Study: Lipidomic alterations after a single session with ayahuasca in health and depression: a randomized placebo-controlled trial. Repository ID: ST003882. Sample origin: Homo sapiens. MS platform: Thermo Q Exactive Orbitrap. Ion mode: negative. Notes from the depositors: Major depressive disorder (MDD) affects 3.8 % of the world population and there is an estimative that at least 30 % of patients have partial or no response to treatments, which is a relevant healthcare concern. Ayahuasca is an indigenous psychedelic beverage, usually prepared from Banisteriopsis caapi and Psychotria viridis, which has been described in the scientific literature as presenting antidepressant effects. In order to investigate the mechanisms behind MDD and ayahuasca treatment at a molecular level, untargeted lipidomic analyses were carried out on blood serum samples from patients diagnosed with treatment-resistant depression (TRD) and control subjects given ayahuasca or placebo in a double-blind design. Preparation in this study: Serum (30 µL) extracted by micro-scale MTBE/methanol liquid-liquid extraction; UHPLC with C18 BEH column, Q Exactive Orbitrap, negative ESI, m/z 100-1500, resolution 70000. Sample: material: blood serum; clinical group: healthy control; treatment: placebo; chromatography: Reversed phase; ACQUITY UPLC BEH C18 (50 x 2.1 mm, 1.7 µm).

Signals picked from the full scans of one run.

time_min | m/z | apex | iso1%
13.45 | 519.0019 | 4.7e5 | -
13.45 | 552.9700 | 4.2e5 | -
13.45 | 748.9196 | 4.2e5 | -
13.45 | 434.9477 | 4.1e5 | -
13.45 | 174.9923 | 4.0e5 | -
13.45 | 785.0067 | 3.6e5 | -
13.45 | 618.9769 | 3.6e5 | -
13.45 | 763.0130 | 3.2e5 | -
13.45 | 912.9203 | 3.0e5 | -
13.45 | 215.0098 | 2.8e5 | -
13.45 | 158.1266 | 2.2e5 | -
13.45 | 113.0608 | 1.9e5 | -
13.45 | 535.9554 | 1.8e5 | -
13.45 | 196.9515 | 1.7e5 | -
13.45 | 630.9582 | 1.6e5 | -
13.47 | 518.9656 | 4.2e5 | -
13.47 | 194.9279 | 2.8e5 | -
13.47 | 779.9938 | 2.8e5 | -
13.47 | 542.9913 | 2.6e5 | -
13.47 | 330.8928 | 2.1e5 | -
13.47 | 301.1657 | 2.0e5 | -
13.47 | 429.2490 | 1.8e5 | -
13.47 | 289.1292 | 1.8e5 | -
13.47 | 171.0199 | 1.5e5 | -
13.48 | 221.9993 | 4.2e5 | -
13.48 | 590.9393 | 4.1e5 | -
13.48 | 830.9210 | 3.9e5 | -
13.48 | 345.0345 | 3.5e5 | -
13.48 | 380.0049 | 3.0e5 | -
13.48 | 508.9371 | 2.7e5 | -
13.48 | 525.0185 | 2.6e5 | -
13.48 | 418.9690 | 2.3e5 | -
13.48 | 375.2024 | 2.0e5 | -
13.48 | 377.9887 | 1.9e5 | -
13.48 | 461.0059 | 1.7e5 | -
13.48 | 351.9512 | 1.6e5 | -
13.48 | 159.0148 | 1.5e5 | -
13.49 | 554.9717 | 4.9e5 | -
13.49 | 425.0401 | 3.7e5 | -
13.49 | 451.2106 | 3.3e5 | -
13.49 | 445.2435 | 2.9e5 | -
13.49 | 409.1636 | 2.7e5 | -
13.49 | 636.9753 | 2.5e5 | -
13.49 | 509.2524 | 1.9e5 | -
13.49 | 399.2391 | 1.8e5 | -
13.49 | 287.1140 | 1.5e5 | -
13.50 | 234.9757 | 3.8e5 | -
13.50 | 732.9424 | 3.7e5 | -
13.50 | 467.2054 | 2.5e5 | -
13.50 | 371.2071 | 2.0e5 | -
13.52 | 157.0354 | 3.8e5 | -
13.52 | 616.9872 | 3.5e5 | -
13.52 | 682.0118 | 2.9e5 | -
13.52 | 276.9314 | 2.7e5 | -
13.52 | 257.1029 | 2.0e5 | -
13.52 | 422.9355 | 1.5e5 | -
13.52 | 451.0431 | 1.4e5 | -
13.53 | 347.1711 | 1.9e5 | -
13.53 | 415.1973 | 1.6e5 | -
13.54 | 220.0105 | 2.3e5 | -
13.54 | 131.0713 | 2.0e5 | -
13.54 | 461.2759 | 1.6e5 | -
13.54 | 229.1077 | 1.6e5 | -
13.55 | 534.9867 | 2.1e5 | -
13.55 | 433.2444 | 1.7e5 | -
13.55 | 405.2130 | 1.6e5 | -
13.55 | 375.1660 | 1.6e5 | -
13.55 | 245.9972 | 1.6e5 | -
13.55 | 201.1014 | 1.0e5 | -
13.56 | 202.9969 | 3.6e5 | -
13.56 | 461.2393 | 2.1e5 | -
13.56 | 468.3072 | 1.8e5 | -
13.56 | 365.1370 | 1.8e5 | -
13.56 | 572.9430 | 1.7e5 | -
13.56 | 531.2802 | 1.6e5 | -
13.56 | 361.2231 | 1.4e5 | -
13.58 | 419.2285 | 2.7e5 | -
13.58 | 531.3174 | 2.5e5 | -
13.58 | 473.2752 | 2.4e5 | -
13.58 | 475.2547 | 2.1e5 | -
13.58 | 519.2808 | 1.8e5 | -
13.58 | 315.1812 | 1.6e5 | -
13.58 | 445.2081 | 1.5e5 | -
13.58 | 273.0982 | 1.4e5 | -
13.58 | 227.1292 | 1.2e5 | -
13.59 | 216.9858 | 3.3e5 | -
13.59 | 659.5495 | 2.6e5 | -
13.59 | 401.2178 | 2.1e5 | -
13.59 | 489.2703 | 1.7e5 | -
13.59 | 361.1869 | 1.3e5 | -
13.60 | 125.9000 | 2.5e5 | -
13.60 | 389.2906 | 1.9e5 | -
13.60 | 385.1870 | 1.8e5 | -
13.60 | 683.5934 | 1.5e5 | -
13.60 | 443.2282 | 1.4e5 | -
13.61 | 219.9989 | 3.6e5 | -
13.61 | 317.1967 | 2.1e5 | -
13.61 | 473.2390 | 1.7e5 | -
13.61 | 477.2702 | 1.4e5 | -
13.62 | 389.2183 | 2.0e5 | -
13.62 | 159.0146 | 1.4e5 | -
13.62 | 224.0231 | 1.2e5 | -
13.62 | 111.0451 | 1.1e5 | -
13.64 | 202.9969 | 3.0e5 | -
13.64 | 136.8629 | 2.9e5 | -
13.64 | 275.1499 | 1.7e5 | -
13.64 | 492.2453 | 1.6e5 | -
13.65 | 145.0869 | 1.7e5 | -
13.65 | 785.0063 | 1.4e5 | -
13.65 | 216.9797 | 1.3e5 | -
13.65 | 216.9565 | 1.2e5 | -
13.65 | 403.2698 | 9.5e4 | -
13.66 | 779.9931 | 1.1e5 | -
13.66 | 417.2497 | 1.1e5 | -
13.67 | 201.1131 | 4.6e5 | -
13.67 | 494.2243 | 1.6e5 | -
13.67 | 127.8973 | 1.3e5 | -
13.67 | 387.1660 | 1.2e5 | -
13.67 | 285.0334 | 1.1e5 | -
13.69 | 227.0527 | 8.2e4 | -
13.70 | 141.0112 | 3.3e5 | -
13.70 | 141.0123 | 2.7e5 | -
13.70 | 125.9000 | 2.2e5 | -
13.71 | 183.0045 | 9.4e4 | -
13.71 | 194.9888 | 8.5e4 | -
13.72 | 174.0019 | 2.3e5 | -
13.72 | 209.0043 | 1.0e5 | -
13.74 | 247.0136 | 2.3e5 | -
13.74 | 171.0273 | 1.9e5 | -
13.74 | 592.9091 | 1.4e5 | -
13.74 | 257.2122 | 9.4e4 | -
13.74 | 141.0628 | 8.1e4 | -
13.74 | 168.9993 | 7.9e4 | -
13.75 | 352.9173 | 3.2e5 | -
13.75 | 516.9222 | 2.0e5 | -
13.76 | 358.9344 | 3.2e5 | -
13.76 | 117.0194 | 2.6e5 | -
13.76 | 434.9199 | 2.4e5 | -
13.76 | 260.9537 | 1.0e5 | -
13.76 | 211.0976 | 7.7e4 | -
13.77 | 200.9450 | 4.3e5 | -
13.77 | 440.9370 | 1.5e5 | -
13.77 | 178.9506 | 1.2e5 | -
13.79 | 178.9631 | 3.0e5 | -
13.79 | 282.9482 | 1.6e5 | -
13.79 | 147.9630 | 1.4e5 | -
13.80 | 148.9701 | 1.8e5 | -
13.80 | 230.0278 | 1.0e5 | -
13.82 | 201.9968 | 8.7e4 | -
13.82 | 101.0244 | 7.9e4 | -
13.84 | 125.8999 | 1.4e5 | -
13.84 | 146.9597 | 8.7e4 | -
13.86 | 241.0388 | 7.4e4 | -
13.91 | 311.2955 | 7.8e4 | -
